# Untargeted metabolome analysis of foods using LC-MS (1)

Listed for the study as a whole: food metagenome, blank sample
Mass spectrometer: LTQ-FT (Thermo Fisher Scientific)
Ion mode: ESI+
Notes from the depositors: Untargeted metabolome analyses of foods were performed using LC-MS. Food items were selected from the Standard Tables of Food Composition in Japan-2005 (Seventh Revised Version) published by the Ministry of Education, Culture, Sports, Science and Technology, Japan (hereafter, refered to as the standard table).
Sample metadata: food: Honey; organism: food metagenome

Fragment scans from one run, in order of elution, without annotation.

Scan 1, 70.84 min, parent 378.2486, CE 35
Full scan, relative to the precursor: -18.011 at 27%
121.067,28 152.952,29 191.164,33 209.125,28 288.309,28 327.053,30 342.805,63 347.149,53 360.110,100 360.919,100

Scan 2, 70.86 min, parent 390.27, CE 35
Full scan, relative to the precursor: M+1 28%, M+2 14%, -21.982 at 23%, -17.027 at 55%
298.892,16 300.170,6 312.812,6 323.376,5 341.392,100 347.050,7 355.351,29 359.099,13 372.449,42 373.338,21

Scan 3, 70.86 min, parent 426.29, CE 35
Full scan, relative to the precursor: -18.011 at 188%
147.029,15 312.319,12 335.192,11 336.235,18 365.673,24 384.961,11 388.889,11 407.725,40 408.469,100 409.442,15

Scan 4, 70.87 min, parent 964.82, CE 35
684.230,100 752.250,10 902.431,29 929.413,52 947.712,10

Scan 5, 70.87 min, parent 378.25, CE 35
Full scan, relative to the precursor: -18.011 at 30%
287.985,88 289.004,15 312.263,15 325.057,18 342.721,22 347.370,14 360.178,100 361.055,57 366.105,22 369.139,27

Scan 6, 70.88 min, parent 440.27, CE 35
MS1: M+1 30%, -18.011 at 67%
183.212,13 196.992,17 277.199,14 342.185,12 349.984,21 386.099,17 404.743,27 405.354,13 422.197,100 423.321,42

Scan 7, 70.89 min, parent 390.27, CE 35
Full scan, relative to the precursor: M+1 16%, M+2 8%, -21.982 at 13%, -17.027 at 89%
232.206,6 280.863,8 299.728,9 327.091,7 341.269,100 347.259,11 355.059,92 372.176,32 373.144,38 380.984,6

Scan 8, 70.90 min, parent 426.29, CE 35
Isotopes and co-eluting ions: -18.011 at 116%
187.010,17 310.012,18 336.404,27 380.462,100 387.036,40 398.286,32 404.226,48 407.470,33 408.234,31 411.313,16

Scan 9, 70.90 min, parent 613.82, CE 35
309.130,55 433.272,59 435.293,63 451.349,55 541.472,75 553.782,70 568.049,100 586.284,50 595.297,80 596.359,69

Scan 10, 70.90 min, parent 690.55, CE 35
329.339,76 367.218,46 479.075,35 499.379,50 519.885,54 559.613,34 569.960,100 654.192,60 662.438,89 672.147,85

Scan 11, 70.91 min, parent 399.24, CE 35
283.230,9 297.249,12 299.176,10 300.158,6 311.203,29 325.166,13 352.806,11 363.352,17 381.197,100 390.383,9

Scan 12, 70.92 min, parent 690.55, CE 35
258.760,49 461.396,70 501.400,100 528.562,66 585.384,40 588.361,81 600.185,67 611.084,50 647.137,71 668.597,97

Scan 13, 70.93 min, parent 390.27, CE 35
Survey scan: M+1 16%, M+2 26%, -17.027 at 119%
208.209,6 231.217,5 238.076,6 300.227,6 341.249,100 355.290,39 359.210,18 372.366,15 373.155,28 380.714,6

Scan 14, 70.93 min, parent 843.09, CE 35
294.091,8 416.951,20 507.246,9 525.960,28 608.204,21 791.506,100 793.376,43 806.308,17 819.731,19 825.816,20

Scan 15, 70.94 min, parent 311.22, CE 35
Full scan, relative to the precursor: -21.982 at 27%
124.988,2 183.117,3 185.107,4 197.091,3 223.142,4 251.062,3 253.213,5 265.038,4 275.301,18 293.172,100

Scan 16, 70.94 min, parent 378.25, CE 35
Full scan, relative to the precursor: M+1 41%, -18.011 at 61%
154.955,16 213.040,13 216.792,10 288.335,40 324.251,22 329.061,11 342.809,35 360.353,100 362.986,26 369.176,10

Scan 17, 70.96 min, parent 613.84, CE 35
298.219,32 326.352,31 381.333,28 384.723,52 523.066,79 532.586,29 554.292,35 576.351,43 595.197,39 596.482,100

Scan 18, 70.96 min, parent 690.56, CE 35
376.320,36 476.211,55 502.141,27 516.348,27 577.538,20 593.147,23 609.153,29 631.144,31 670.587,42 672.453,100

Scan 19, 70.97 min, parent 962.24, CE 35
509.227,9 671.454,11 683.989,13 691.560,15 849.107,13 939.327,100 943.767,34

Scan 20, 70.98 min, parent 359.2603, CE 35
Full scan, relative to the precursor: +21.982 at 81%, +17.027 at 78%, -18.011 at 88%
200.770,3 251.215,7 265.236,6 269.221,5 290.158,3 310.241,8 313.082,5 323.241,15 341.186,100 342.259,5

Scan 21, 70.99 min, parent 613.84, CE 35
399.354,72 547.768,100 553.203,43 577.910,42 596.091,100

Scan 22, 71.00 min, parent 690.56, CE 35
331.786,32 368.297,30 425.361,32 441.117,28 528.382,48 570.510,33 600.174,51 667.771,28 671.503,39 672.443,100

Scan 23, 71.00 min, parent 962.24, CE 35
575.162,22 603.868,8 645.244,15 781.660,23 790.492,100 853.245,55 887.173,21

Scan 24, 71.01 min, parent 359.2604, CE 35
187.188,4 222.785,3 247.202,4 251.310,14 265.329,6 299.150,3 323.140,3 341.335,100 342.164,3 353.304,4

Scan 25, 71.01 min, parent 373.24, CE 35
181.032,6 200.254,8 211.226,7 279.310,9 282.953,44 323.887,7 329.194,9 337.054,23 355.187,100 364.287,7

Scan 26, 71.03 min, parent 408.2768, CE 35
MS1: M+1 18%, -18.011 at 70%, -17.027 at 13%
251.015,15 265.049,11 288.312,11 345.036,11 353.118,9 355.364,28 362.371,11 364.313,9 390.134,100 391.176,44

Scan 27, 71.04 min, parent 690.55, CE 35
311.064,61 421.299,85 499.534,47 516.403,71 528.842,65 546.786,43 613.753,90 654.104,100 672.181,69 673.518,62

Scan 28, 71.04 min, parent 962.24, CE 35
457.131,98 567.490,91 715.912,34 782.186,66 842.074,71 865.664,32 866.524,87 903.115,100

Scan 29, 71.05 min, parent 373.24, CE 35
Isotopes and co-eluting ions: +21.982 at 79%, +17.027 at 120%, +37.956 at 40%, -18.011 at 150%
211.014,14 265.170,17 279.167,19 281.341,7 283.324,26 291.314,7 337.140,14 355.262,100 356.352,9 363.989,21

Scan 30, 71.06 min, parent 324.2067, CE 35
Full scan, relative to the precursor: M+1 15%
212.175,3 268.179,100

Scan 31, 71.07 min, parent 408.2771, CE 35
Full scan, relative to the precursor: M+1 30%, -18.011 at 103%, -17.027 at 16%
255.076,18 336.351,16 340.842,20 355.244,37 364.386,26 372.242,13 380.342,11 390.310,100 391.207,39 393.050,20

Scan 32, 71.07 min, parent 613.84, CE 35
323.200,56 395.426,29 404.217,26 442.359,25 498.934,28 523.342,48 546.582,25 565.239,31 576.918,50 595.422,100

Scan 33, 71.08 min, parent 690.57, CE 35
232.988,40 260.987,35 574.270,29 599.424,33 619.459,57 630.154,38 645.972,26 664.983,31 672.396,100 673.290,26

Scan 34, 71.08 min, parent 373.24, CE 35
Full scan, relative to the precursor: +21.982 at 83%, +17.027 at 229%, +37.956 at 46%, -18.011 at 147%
173.045,24 215.119,24 279.240,30 281.230,28 282.861,100 301.349,39 337.238,47 354.650,28 355.376,89 356.174,25

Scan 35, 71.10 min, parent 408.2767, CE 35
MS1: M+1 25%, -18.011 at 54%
171.061,19 172.106,15 227.232,15 237.127,16 298.970,23 327.208,23 341.330,16 359.128,17 390.244,100 391.066,48

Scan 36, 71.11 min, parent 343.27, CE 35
325.232,100

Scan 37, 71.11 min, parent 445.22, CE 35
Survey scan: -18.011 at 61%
229.235,17 268.990,19 283.043,14 345.412,22 354.665,14 356.985,34 399.057,100 409.359,18 426.133,18 427.387,58

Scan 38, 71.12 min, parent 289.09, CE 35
121.143,8 127.007,24 171.110,9 199.035,9 240.957,9 253.159,19 261.322,10 271.022,100 271.932,10 280.228,64

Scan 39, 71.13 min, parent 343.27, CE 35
289.181,2 294.007,2 307.124,6 325.256,100

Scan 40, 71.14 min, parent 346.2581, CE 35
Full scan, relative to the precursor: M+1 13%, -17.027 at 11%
223.136,19 239.186,21 275.323,66 293.200,78 300.210,19 310.050,25 310.782,25 328.349,100 329.288,36 337.189,27

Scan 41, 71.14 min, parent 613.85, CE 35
259.957,11 286.276,11 425.700,12 469.532,10 481.288,9 493.993,12 551.140,9 585.052,10 595.455,74 596.305,100

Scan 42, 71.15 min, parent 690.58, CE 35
402.097,41 433.366,27 436.367,44 510.393,81 535.975,74 630.414,28 636.205,100 658.513,44 672.086,55 672.949,28

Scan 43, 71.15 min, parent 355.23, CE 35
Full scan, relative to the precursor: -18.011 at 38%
225.017,2 242.977,4 261.307,3 265.287,8 277.239,2 295.127,2 311.235,3 314.062,12 319.393,7 337.272,100

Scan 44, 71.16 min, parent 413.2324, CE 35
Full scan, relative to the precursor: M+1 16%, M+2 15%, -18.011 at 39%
269.268,11 291.258,12 297.289,10 299.171,22 301.135,9 311.228,10 319.360,11 325.277,17 353.031,11 395.268,100

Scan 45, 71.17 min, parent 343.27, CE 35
307.219,3 325.225,100

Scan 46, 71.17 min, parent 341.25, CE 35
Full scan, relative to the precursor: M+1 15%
133.045,3 149.155,5 172.974,3 187.097,3 217.228,3 229.235,4 247.231,7 251.237,5 299.302,3 323.244,100

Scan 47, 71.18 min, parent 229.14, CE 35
165.056,4 176.013,3 182.919,20 194.197,4 201.233,5 211.017,100 212.179,3

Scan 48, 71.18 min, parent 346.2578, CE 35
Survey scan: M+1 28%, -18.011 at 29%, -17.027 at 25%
183.146,14 197.218,20 210.980,14 235.133,20 275.279,39 293.199,29 297.204,44 300.322,19 310.230,53 328.213,100

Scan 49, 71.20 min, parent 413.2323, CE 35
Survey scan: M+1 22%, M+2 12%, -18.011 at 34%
227.172,21 255.236,16 269.293,17 285.225,16 299.203,17 313.214,22 319.399,18 327.258,20 339.390,17 395.334,100

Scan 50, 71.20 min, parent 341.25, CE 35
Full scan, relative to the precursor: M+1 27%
247.109,3 253.046,2 305.280,6 323.233,100

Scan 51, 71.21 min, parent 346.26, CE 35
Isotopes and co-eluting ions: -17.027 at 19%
175.025,12 197.963,13 209.008,14 247.199,22 250.160,15 293.200,26 301.124,14 318.016,17 328.030,100 328.673,23

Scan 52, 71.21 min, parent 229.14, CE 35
165.088,7 176.204,2 182.916,21 193.158,3 211.024,100

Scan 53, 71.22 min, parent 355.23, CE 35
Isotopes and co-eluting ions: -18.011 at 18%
156.961,2 243.237,6 267.223,3 297.236,2 309.021,4 313.784,20 319.239,3 337.255,100

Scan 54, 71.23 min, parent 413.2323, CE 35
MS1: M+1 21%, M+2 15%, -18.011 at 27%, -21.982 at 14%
213.229,14 269.229,15 297.278,15 299.128,22 311.218,15 313.075,33 318.880,15 325.321,31 367.155,15 395.253,100

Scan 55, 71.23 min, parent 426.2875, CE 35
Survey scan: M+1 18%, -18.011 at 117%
149.089,9 263.276,9 294.262,9 311.384,9 314.895,8 336.215,18 380.246,9 391.244,10 408.185,100 409.257,17

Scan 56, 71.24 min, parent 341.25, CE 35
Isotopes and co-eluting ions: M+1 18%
121.034,3 173.120,3 231.104,3 247.261,3 305.242,4 323.254,100

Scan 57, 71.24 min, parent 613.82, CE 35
333.061,63 382.224,34 397.463,61 409.060,58 448.921,74 462.250,91 483.172,23 535.122,100 574.993,71 596.361,52

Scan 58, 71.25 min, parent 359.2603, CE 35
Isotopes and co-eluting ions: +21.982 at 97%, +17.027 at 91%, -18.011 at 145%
251.306,14 265.235,16 269.269,7 277.206,3 310.025,4 313.090,3 323.256,11 341.228,100 342.193,6 350.360,5

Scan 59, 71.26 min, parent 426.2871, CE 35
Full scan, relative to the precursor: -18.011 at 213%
256.080,9 357.149,12 368.215,10 370.245,9 377.779,31 382.165,10 385.157,9 390.305,18 408.283,100 409.335,46

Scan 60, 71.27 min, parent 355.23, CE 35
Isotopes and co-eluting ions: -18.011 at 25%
157.077,3 208.036,3 243.225,4 297.233,3 313.852,24 337.323,100 338.230,2
